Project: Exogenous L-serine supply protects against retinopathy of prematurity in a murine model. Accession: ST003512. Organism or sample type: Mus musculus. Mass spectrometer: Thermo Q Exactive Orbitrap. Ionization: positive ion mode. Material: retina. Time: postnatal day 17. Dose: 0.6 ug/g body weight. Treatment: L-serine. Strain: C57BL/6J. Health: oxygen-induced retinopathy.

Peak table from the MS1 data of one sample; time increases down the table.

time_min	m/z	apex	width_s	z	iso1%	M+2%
3.45	288.216	2.1e5	17	1	17	-
3.45	121.966	1.0e5	50	-	-	-
3.45	146.081	7.0e4	86	-	-	-
3.45	388.253	5.9e4	16	-	-	-
3.47	176.073	1.6e5	21	1	11	-
3.47	266.104	1.2e5	155	-	-	-
3.47	144.950	4.4e4	6	-	-	-
3.47	97.992	2.8e4	31	-	-	-
3.47	197.053	2.8e4	10	-	-	-
3.49	120.011	1.3e5	81	-	-	-
3.49	140.107	4.0e4	20	-	-	-
3.51	195.056	7.6e4	15	-	-	-
3.51	327.200	2.2e4	22	-	-	-
3.54	130.086	1.0e5	17	-	-	-
3.54	332.242	6.5e4	22	-	-	-
3.54	217.154	4.1e4	48	-	-	-
3.54	306.093	2.4e4	26	-	-	-
3.56	357.102	1.5e5	23	1	19	37
3.56	265.157	1.3e5	22	1	11	-
3.56	223.949	5.4e4	41	-	-	-
3.56	103.075	2.9e4	75	-	-	-
3.56	199.107	2.8e4	14	-	-	-
3.56	225.947	2.5e4	26	-	-	-
3.56	198.148	2.3e4	25	-	-	-
3.58	167.953	1.4e5	7	-	-	-
3.58	344.227	6.9e4	22	-	-	-
3.58	343.956	3.5e4	23	-	-	-
3.58	400.894	3.4e4	13	-	-	-
3.58	117.102	2.2e4	19	-	-	-
3.60	156.138	2.1e5	14	1	12	-
3.60	332.963	1.9e5	12	1	14	19
3.60	168.993	1.9e5	9	-	-	-
3.60	768.551	1.6e5	56	1	56	11
3.60	752.557	5.6e4	34	1	51	-
3.60	172.096	5.5e4	49	-	-	-
3.60	274.935	3.6e4	17	-	-	-
3.60	168.990	3.0e4	13	-	-	-
3.60	234.014	2.8e4	14	-	-	-
3.60	171.984	2.8e4	8	-	-	-
3.60	718.535	2.7e4	24	-	-	-
3.63	776.556	1.1e5	57	-	-	-
3.63	662.570	7.1e4	27	1	42	-
3.63	135.013	6.6e4	12	-	-	-
3.63	338.340	5.5e4	85	-	-	-
3.63	229.914	5.3e4	16	-	-	-
3.63	179.127	4.1e4	19	-	-	-
3.63	139.018	4.0e4	28	-	-	-
3.63	199.008	3.0e4	72	-	-	-
3.63	268.045	2.2e4	9	-	-	-
3.65	181.972	1.5e5	18	-	-	-
3.65	183.988	9.7e4	17	-	-	-
3.65	167.954	8.3e4	10	-	-	-
3.65	135.993	7.2e4	21	-	-	-
3.65	120.081	6.2e4	48	-	-	-
3.65	166.985	2.7e4	12	-	-	-
3.65	166.086	2.6e4	45	-	-	-
3.67	199.983	9.9e4	19	-	-	-
3.67	808.582	2.5e4	13	-	-	-
3.69	103.955	1.3e5	8	-	-	-
3.69	183.004	1.1e5	19	-	-	-
3.69	283.174	5.8e4	28	-	-	-
3.69	764.605	5.6e4	27	-	-	-
3.69	300.200	5.5e4	26	-	-	-
3.69	109.011	5.4e4	17	-	-	-
3.69	207.004	4.5e4	19	-	-	-
3.69	813.681	4.1e4	43	-	-	-
3.69	204.122	3.8e4	18	-	-	-
3.69	759.635	3.7e4	43	-	-	-
3.69	137.018	3.5e4	21	-	-	-
3.69	195.112	3.2e4	15	-	-	-
3.69	419.314	3.1e4	68	-	-	-
3.69	208.096	3.1e4	21	-	-	-
3.69	778.572	2.8e4	26	1	52	-
3.69	815.632	2.4e4	24	-	-	-
3.69	348.133	2.4e4	27	-	-	-
3.69	811.665	2.2e4	28	-	-	-
3.71	192.122	2.6e5	19	1	8	-
3.71	137.021	6.5e4	19	-	-	-
3.73	255.064	1.2e5	16	1	15	-
3.73	333.947	3.9e4	19	-	-	-
3.75	80.050	1.8e5	15	-	-	-
3.75	129.102	4.3e4	15	-	-	-
3.75	151.097	3.4e4	10	-	-	-
3.75	115.087	2.2e4	17	-	-	-
3.75	141.065	2.2e4	13	-	-	-
3.77	181.025	1.3e5	13	-	-	-
3.77	238.969	1.2e5	22	1	10	45
3.77	135.992	9.7e4	13	-	-	-
3.77	476.899	7.1e4	22	1	18	55
3.77	192.159	4.2e4	26	-	-	-
3.77	332.956	3.9e4	14	-	-	-
3.77	198.052	2.4e4	13	-	-	-
3.80	331.948	7.0e4	21	-	-	-
3.80	504.930	5.6e4	20	-	-	-
3.80	506.928	3.3e4	20	-	-	-
3.80	459.872	3.1e4	16	-	-	-
3.80	134.027	2.3e4	23	-	-	-
3.82	120.056	8.4e4	13	-	-	-
3.82	108.056	6.3e4	15	-	-	-
3.84	136.050	7.2e4	10	-	-	-
